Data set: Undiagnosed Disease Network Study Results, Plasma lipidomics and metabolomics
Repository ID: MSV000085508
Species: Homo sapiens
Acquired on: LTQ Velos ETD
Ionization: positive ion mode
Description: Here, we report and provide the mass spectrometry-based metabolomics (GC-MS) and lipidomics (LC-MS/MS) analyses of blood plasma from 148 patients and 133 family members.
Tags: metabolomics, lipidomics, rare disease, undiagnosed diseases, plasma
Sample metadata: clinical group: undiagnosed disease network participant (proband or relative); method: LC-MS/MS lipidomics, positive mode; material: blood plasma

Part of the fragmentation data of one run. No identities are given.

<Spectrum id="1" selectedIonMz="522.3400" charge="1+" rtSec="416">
<mz_values>104.1068 105.1102 184.0733 185.0769 186.0777 504.3354 522.3460</mz_values>
<intensity_values>44 14 100 38 26 12 32</intensity_values>
</Spectrum>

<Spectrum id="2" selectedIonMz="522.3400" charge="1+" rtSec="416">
<mz_values>184.0707 185.0256 186.0454 502.3059 503.3068 504.3384</mz_values>
<intensity_values>18 7 5 4 11 100</intensity_values>
</Spectrum>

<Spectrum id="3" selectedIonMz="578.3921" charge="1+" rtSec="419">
<mz_values>147.0396 165.0839 211.0804 279.3106 355.1839 520.2842 541.4268 542.3909 559.3997 560.4022</mz_values>
<intensity_values>6 8 4 5 6 100 3 5 34 20</intensity_values>
</Spectrum>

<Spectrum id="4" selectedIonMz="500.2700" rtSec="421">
<mz_values>337.2740 439.2220 457.2326</mz_values>
<intensity_values>4 13 100</intensity_values>
</Spectrum>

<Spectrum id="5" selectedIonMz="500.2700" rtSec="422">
<mz_values>439.2428 457.2212 482.2345</mz_values>
<intensity_values>100 96 18</intensity_values>
</Spectrum>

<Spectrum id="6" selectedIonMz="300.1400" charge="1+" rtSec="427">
<mz_values>74.0560 80.0976 137.1709 154.9078 156.1726 167.9746 174.1228 184.1924 208.0758 223.2708 227.0791 240.0328 241.1848 242.1925 264.2828 282.3361 283.1655</mz_values>
<intensity_values>6 5 11 4 4 7 6 14 3 24 5 32 14 6 10 30 100</intensity_values>
</Spectrum>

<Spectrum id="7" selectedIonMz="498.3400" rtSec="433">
<mz_values>104.1067 184.0733 185.0769 186.0777 480.3340 498.3437</mz_values>
<intensity_values>3 100 40 32 4 10</intensity_values>
</Spectrum>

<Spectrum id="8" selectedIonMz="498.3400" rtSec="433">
<mz_values>184.0080 185.0410 186.0391 478.3592 479.3237 480.3158</mz_values>
<intensity_values>84 36 26 5 30 100</intensity_values>
</Spectrum>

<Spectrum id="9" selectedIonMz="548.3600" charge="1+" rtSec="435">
<mz_values>104.1068 105.1101 184.0732 185.0769 186.0777 530.3519 548.3619</mz_values>
<intensity_values>37 14 100 36 22 7 15</intensity_values>
</Spectrum>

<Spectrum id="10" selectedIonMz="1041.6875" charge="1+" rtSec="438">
<mz_values>104.1068 184.0733 496.3402 528.3452 546.3555</mz_values>
<intensity_values>16 100 5 4 24</intensity_values>
</Spectrum>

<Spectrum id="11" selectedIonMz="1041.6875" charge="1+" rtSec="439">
<mz_values>478.3677 496.3000 510.3884 528.3488 546.3170 560.3404 599.3860 729.5081</mz_values>
<intensity_values>11 65 4 20 100 8 26 6</intensity_values>
</Spectrum>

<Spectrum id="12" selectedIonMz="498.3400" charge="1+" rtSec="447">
<mz_values>104.1069 105.1102 184.0734 185.0770 186.0778 479.3321 480.3356 498.3458</mz_values>
<intensity_values>38 12 100 35 23 4 8 22</intensity_values>
</Spectrum>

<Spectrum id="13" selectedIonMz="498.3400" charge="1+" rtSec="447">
<mz_values>104.0650 184.0173 184.9820 479.2715 480.1806</mz_values>
<intensity_values>7 28 10 100 25</intensity_values>
</Spectrum>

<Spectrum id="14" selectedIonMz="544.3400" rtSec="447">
<mz_values>104.1069 146.9819 184.0735 339.2897 361.2719 485.2644 544.3386</mz_values>
<intensity_values>12 62 22 31 4 100 41</intensity_values>
</Spectrum>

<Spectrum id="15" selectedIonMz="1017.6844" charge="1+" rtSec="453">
<mz_values>104.1068 184.0733 478.3299 496.3401 522.3557</mz_values>
<intensity_values>15 100 5 27 6</intensity_values>
</Spectrum>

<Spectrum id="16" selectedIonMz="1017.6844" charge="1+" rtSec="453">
<mz_values>478.3069 496.3095 504.3398 510.3959 521.4441 522.3256 536.3766 625.3843 679.3572</mz_values>
<intensity_values>18 100 13 8 4 95 5 32 5</intensity_values>
</Spectrum>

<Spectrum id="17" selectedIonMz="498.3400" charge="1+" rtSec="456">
<mz_values>104.1068 105.1101 184.0733 185.0769 186.0777 480.3349 498.3453</mz_values>
<intensity_values>46 15 100 39 32 13 36</intensity_values>
</Spectrum>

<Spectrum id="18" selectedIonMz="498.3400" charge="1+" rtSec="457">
<mz_values>104.0782 184.0199 185.0403 186.0552 478.3266 479.3177 480.3069</mz_values>
<intensity_values>7 24 11 6 6 46 100</intensity_values>
</Spectrum>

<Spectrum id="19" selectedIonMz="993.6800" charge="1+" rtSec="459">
<mz_values>104.1068 105.1101 184.0733 185.0768 186.0774 459.2486 478.3307 479.3324 480.3349 496.3400 497.3431 498.3455</mz_values>
<intensity_values>64 11 100 20 7 5 7 10 6 41 60 41</intensity_values>
</Spectrum>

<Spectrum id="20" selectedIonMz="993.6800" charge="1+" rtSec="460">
<mz_values>478.2595 479.3058 480.2767 496.2899 497.3027 498.2814 510.4036 511.4172 512.3525 518.3183 599.4319 600.4230 601.4647</mz_values>
<intensity_values>15 18 15 70 100 64 4 6 4 9 11 24 21</intensity_values>
</Spectrum>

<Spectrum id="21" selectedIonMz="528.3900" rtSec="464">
<mz_values>104.1068 184.0733 469.2914 510.3825 528.3953</mz_values>
<intensity_values>49 100 4 11 41</intensity_values>
</Spectrum>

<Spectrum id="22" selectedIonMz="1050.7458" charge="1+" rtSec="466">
<mz_values>104.1068 184.0733 258.1103 504.3456 511.3887 522.3558 529.3992</mz_values>
<intensity_values>61 100 3 10 10 61 61</intensity_values>
</Spectrum>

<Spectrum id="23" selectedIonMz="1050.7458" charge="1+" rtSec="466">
<mz_values>504.3018 511.3701 522.3057 528.5246 529.3781 536.3419 543.3804 625.4316 632.4747</mz_values>
<intensity_values>16 17 98 4 100 6 6 23 22</intensity_values>
</Spectrum>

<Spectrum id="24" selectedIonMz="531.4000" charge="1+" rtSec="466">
<mz_values>104.1069 105.1102 184.0734 185.0771 186.0778 513.3956 531.4060</mz_values>
<intensity_values>46 14 100 36 26 12 33</intensity_values>
</Spectrum>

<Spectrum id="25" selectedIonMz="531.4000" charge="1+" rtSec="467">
<mz_values>184.0291 185.0016 186.0244 511.3922 512.3908 513.3613</mz_values>
<intensity_values>18 6 5 4 15 100</intensity_values>
</Spectrum>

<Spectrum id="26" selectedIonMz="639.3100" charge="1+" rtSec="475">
<mz_values>393.0865 394.0895 395.0912 526.1838 527.1860 582.2457 583.2485 639.3118</mz_values>
<intensity_values>4 8 7 13 27 20 100 18</intensity_values>
</Spectrum>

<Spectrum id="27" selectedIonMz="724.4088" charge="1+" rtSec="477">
<mz_values>229.1165 293.2273 317.1415 335.3618 383.3029 460.2001 461.3004 462.3727 468.1058 469.4332 479.5457 480.2854 517.2493 530.4003 533.3060 536.3845 542.8162 565.3281 594.3128 601.3346 603.3015 610.3795 621.2654 636.1503 637.3907 638.3060 651.6437 659.4033 663.2502 665.4552 666.6454 675.4628 690.3036 701.5867 706.2409 707.4888</mz_values>
<intensity_values>19 11 11 16 16 34 16 27 14 15 26 14 11 22 13 12 42 10 31 16 19 24 64 12 31 51 15 36 17 78 16 41 15 21 87 100</intensity_values>
</Spectrum>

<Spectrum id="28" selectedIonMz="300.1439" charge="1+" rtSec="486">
<mz_values>88.0292 92.9974 106.1106 109.9461 110.9747 113.9372 129.1657 156.1982 159.8396 168.0707 210.0315 211.0004 218.0895 219.1151 227.0799 236.2895 237.1023 240.1754 254.1326 255.0574 258.1087 282.1561 283.0971</mz_values>
<intensity_values>10 3 10 7 3 7 3 7 4 9 6 4 4 4 11 4 7 25 25 3 7 74 100</intensity_values>
</Spectrum>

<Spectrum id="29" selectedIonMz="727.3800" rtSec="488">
<mz_values>369.1826 613.2681 669.3315 727.3867</mz_values>
<intensity_values>10 39 100 25</intensity_values>
</Spectrum>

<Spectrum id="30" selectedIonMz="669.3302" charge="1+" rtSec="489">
<mz_values>181.0263 189.0314 227.0472 245.0941 283.1095 313.1202 339.1723 369.1829 383.1984 501.1445 557.2070 613.2691 669.3319</mz_values>
<intensity_values>21 4 3 8 12 31 3 100 3 4 51 87 38</intensity_values>
</Spectrum>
